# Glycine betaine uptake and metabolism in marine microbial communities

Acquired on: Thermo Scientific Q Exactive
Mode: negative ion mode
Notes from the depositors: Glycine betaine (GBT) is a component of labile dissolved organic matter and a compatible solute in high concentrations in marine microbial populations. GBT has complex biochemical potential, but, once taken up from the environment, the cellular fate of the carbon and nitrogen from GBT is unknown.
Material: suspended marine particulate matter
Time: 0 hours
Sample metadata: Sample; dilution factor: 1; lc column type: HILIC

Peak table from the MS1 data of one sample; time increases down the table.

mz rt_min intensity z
60.9824 0.08 6.0e5 -
114.0186 0.08 5.2e5 -
138.0299 0.08 5.2e5 -
140.0456 0.08 5.1e5 -
74.0235 0.08 5.0e5 -
115.0026 0.08 4.6e5 -
84.0192 0.08 4.5e5 -
87.0076 0.08 4.5e5 -
96.9686 0.08 3.7e5 -
143.0353 0.08 2.5e5 -
100.0029 0.08 2.5e5 -
101.0233 0.08 1.3e5 -
113.0234 0.08 7.2e4 -
73.0283 0.12 5.7e5 -
162.8927 0.12 5.4e5 -
118.9171 0.12 4.5e5 -
227.2015 0.12 2.9e5 -
88.0028 0.12 2.6e5 -
112.9845 0.12 1.8e5 -
87.0188 0.12 1.6e5 -
146.9650 0.13 3.3e5 -
201.9057 0.13 1.5e5 -
108.0556 0.15 6.3e5 -
61.0171 0.15 5.5e5 -
162.0778 0.15 5.2e5 -
134.0714 0.15 5.1e5 -
104.0243 0.15 5.1e5 -
96.0556 0.15 5.1e5 -
174.0778 0.15 4.6e5 -
123.0665 0.15 4.5e5 -
135.0666 0.15 4.2e5 -
183.0670 0.15 3.4e5 -
73.0157 0.15 3.4e5 -
94.0399 0.15 2.7e5 -
173.0825 0.16 5.3e5 -
200.0937 0.16 3.6e5 -
185.0826 0.16 3.5e5 -
225.0892 0.16 3.1e5 -
61.0359 0.16 2.7e5 -
164.0822 0.16 2.2e5 -
239.1054 0.16 2.0e5 -
76.9688 0.16 1.7e5 -
60.9671 0.18 6.1e5 -
61.0272 0.18 3.0e5 -
71.0126 0.18 2.7e5 -
99.0077 0.18 1.5e5 -
72.0079 0.20 6.4e5 -
117.0182 0.20 5.0e5 -
228.1550 0.20 1.9e5 -
256.8465 0.20 1.5e5 -
165.0185 0.20 1.5e5 -
60.9666 0.22 7.6e5 -
215.0740 0.22 4.2e5 -
214.0809 0.22 2.7e5 -
112.9981 0.22 2.6e5 -
147.0303 0.22 1.3e5 -
122.9665 0.22 1.2e5 -
164.0346 0.22 9.7e4 -
193.0501 0.23 1.6e5 -
138.9095 0.25 3.1e5 -
61.0267 0.25 2.6e5 -
228.1482 0.28 1.9e5 -
115.0390 0.28 1.3e5 -
60.9788 0.31 2.6e5 -
283.6372 0.31 1.1e5 -
131.0354 0.33 7.8e5 -
130.0401 0.33 7.5e5 -
65.9972 0.33 7.1e5 -
159.0668 0.33 5.9e5 -
110.0349 0.33 5.3e5 -
124.0506 0.33 4.8e5 -
93.0083 0.33 4.8e5 -
107.0240 0.33 4.7e5 -
138.0663 0.33 4.4e5 -
134.0714 0.33 2.8e5 -
108.0556 0.33 2.6e5 -
187.0619 0.33 2.3e5 -
61.0088 0.33 1.3e5 -
154.0866 0.35 1.3e5 -
239.1400 0.35 1.1e5 -
147.0668 0.37 6.2e5 -
177.0774 0.37 5.0e5 -
189.0777 0.37 3.4e5 -
123.0666 0.37 2.7e5 -
200.0937 0.37 2.0e5 -
128.0343 0.37 1.8e5 -
133.0591 0.37 1.5e5 -
135.0554 0.37 1.4e5 -
91.0209 0.38 4.6e5 -
228.1403 0.38 2.2e5 -
101.0232 0.38 1.4e5 -
227.2015 0.40 1.5e5 -
60.9567 0.41 2.9e5 -
99.9246 0.43 3.7e5 -
165.0185 0.43 9.6e4 -
163.0618 0.48 7.2e5 -
228.1349 0.48 2.0e5 -
87.0188 0.48 1.3e5 -
194.9054 0.51 6.9e5 -
61.0268 0.51 3.4e5 -
195.9053 0.51 1.3e5 -
123.0077 0.51 7.5e4 -
178.9023 0.53 2.3e5 -
122.9665 0.53 1.9e5 -
136.0507 0.55 6.5e5 -
131.0354 0.55 5.8e5 -
67.0290 0.55 3.3e5 -
111.0189 0.55 1.4e5 -
227.2015 0.55 1.3e5 -
228.1299 0.56 1.9e5 -
100.0393 0.58 5.5e5 -
89.0232 0.58 1.0e5 -
244.8748 0.61 1.9e5 -
88.0028 0.63 1.1e5 -
61.9983 0.66 2.0e5 -
125.0346 0.66 1.9e5 -
149.0460 0.66 1.8e5 -
92.0494 0.66 1.7e5 -
143.9148 0.66 1.0e5 -
61.0037 0.68 2.6e5 -
60.8697 0.70 7.8e5 -
61.0047 0.70 3.7e5 -
60.9791 0.70 2.6e5 -
74.0235 0.70 1.9e5 -
112.9846 0.70 1.3e5 -
228.1246 0.71 2.1e5 -
76.9868 0.73 3.3e5 -
60.9567 0.74 3.2e5 -
61.0097 0.74 1.8e5 -
76.9688 0.76 1.9e5 -
228.1197 0.78 1.8e5 -
115.0026 0.78 1.2e5 -
130.0401 0.79 7.7e5 -
159.0669 0.79 6.0e5 -
198.0780 0.79 3.8e5 -
172.0623 0.79 3.1e5 -
161.0825 0.79 2.4e5 -
119.0604 0.79 2.1e5 -
135.0666 0.79 2.0e5 -
216.0889 0.79 1.7e5 -
135.0555 0.79 1.7e5 -
80.9156 0.79 1.2e5 -
128.0342 0.81 1.5e5 -
81.0446 0.82 5.3e5 -
124.0506 0.82 5.1e5 -
123.0552 0.82 5.1e5 -
138.0663 0.82 4.7e5 -
116.0244 0.82 3.0e5 -
225.0893 0.82 2.8e5 -
146.0715 0.82 2.7e5 -
202.0730 0.82 2.3e5 -
160.0508 0.82 2.1e5 -
165.0775 0.82 2.0e5 -
183.0671 0.82 2.0e5 -
187.0620 0.82 2.0e5 -
190.0730 0.82 1.8e5 -
137.0348 0.82 1.7e5 -
184.0623 0.82 1.4e5 -
164.0821 0.82 1.4e5 -
201.0891 0.82 9.6e4 -
105.0447 0.84 7.7e5 -
82.0286 0.84 6.4e5 -
150.0664 0.84 5.6e5 -
134.0350 0.84 5.4e5 -
111.0553 0.84 4.2e5 -
65.9972 0.84 3.9e5 -
67.0290 0.84 2.0e5 -
146.0350 0.84 1.5e5 -
157.0512 0.86 6.4e5 -
118.0400 0.86 6.3e5 -
162.0665 0.86 4.1e5 -
174.0778 0.86 2.7e5 -
200.0937 0.86 2.0e5 -
191.0933 0.86 2.0e5 -
213.0890 0.86 2.0e5 -
133.0397 0.86 2.0e5 -
134.0714 0.86 1.9e5 -
158.0465 0.86 1.4e5 -
239.1058 0.86 1.1e5 -
143.9148 0.87 1.2e5 -
88.0028 0.87 1.1e5 -
92.0494 0.89 1.4e5 -
95.9790 0.89 8.2e4 -
82.0286 0.94 5.3e5 -
60.8697 0.96 5.6e5 -
61.1153 0.96 2.3e5 -
111.0189 0.96 1.5e5 -
101.0233 0.96 1.2e5 -
115.0390 0.97 1.3e5 -
325.1847 0.99 1.4e5 -
239.1399 0.99 1.2e5 -
311.1691 1.00 1.4e5 -
281.2486 1.00 1.1e5 -
61.0269 1.02 3.1e5 -
239.1062 1.02 1.2e5 -
163.0617 1.04 6.6e5 -
136.0507 1.04 6.0e5 -
150.0665 1.04 5.4e5 -
123.0553 1.04 5.3e5 -
124.0506 1.04 4.7e5 -
